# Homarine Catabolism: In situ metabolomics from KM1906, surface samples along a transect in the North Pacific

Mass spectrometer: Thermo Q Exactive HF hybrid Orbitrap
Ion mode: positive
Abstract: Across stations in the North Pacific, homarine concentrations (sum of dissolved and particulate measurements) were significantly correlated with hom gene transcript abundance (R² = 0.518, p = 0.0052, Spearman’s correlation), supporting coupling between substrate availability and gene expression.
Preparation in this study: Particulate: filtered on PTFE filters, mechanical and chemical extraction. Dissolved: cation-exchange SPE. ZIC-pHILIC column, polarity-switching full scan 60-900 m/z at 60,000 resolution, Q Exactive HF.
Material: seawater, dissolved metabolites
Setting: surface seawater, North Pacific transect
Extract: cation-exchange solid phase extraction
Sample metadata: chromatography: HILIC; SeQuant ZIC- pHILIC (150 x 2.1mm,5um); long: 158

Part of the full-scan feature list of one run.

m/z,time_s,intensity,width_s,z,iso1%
84.056,4,8.0e4,6,-,-
177.055,4,7.6e4,12,-,-
128.107,4,5.6e4,9,-,-
95.019,8,4.3e4,15,-,-
208.191,8,3.6e4,11,-,-
82.066,8,3.0e4,11,-,-
408.146,9,5.1e4,7,-,-
365.104,9,5.1e4,5,-,-
410.162,9,4.3e4,7,-,-
95.069,9,3.9e4,12,-,-
110.060,9,3.7e4,12,-,-
312.229,10,5.4e4,18,-,-
86.080,10,3.4e4,7,-,-
123.056,10,1.9e4,17,-,-
77.039,10,4.3e4,9,-,-
120.081,10,2.6e4,12,-,-
93.070,10,2.5e4,18,-,-
144.081,12,3.7e4,26,-,-
354.099,12,3.7e4,15,-,-
286.213,12,3.2e4,78,-,-
101.079,12,3.0e4,29,-,-
112.089,12,1.8e4,9,-,-
106.066,12,5.0e4,22,-,-
388.212,12,3.7e4,25,-,-
436.177,12,2.9e4,11,-,-
319.055,12,2.4e4,36,-,-
249.185,12,2.1e4,24,-,-
218.212,12,2.1e4,26,-,-
75.103,12,1.9e4,7,-,-
141.113,13,7.4e4,8,-,-
150.128,13,3.5e4,7,-,-
66.035,13,3.2e4,63,-,-
138.091,13,2.8e4,5,-,-
159.169,13,2.7e4,7,-,-
157.086,13,1.6e4,5,-,-
343.296,14,5.4e4,85,-,-
195.088,14,3.4e4,40,-,-
340.268,15,7.4e4,85,-,-
105.045,15,4.3e4,5,-,-
227.366,15,2.4e4,23,-,-
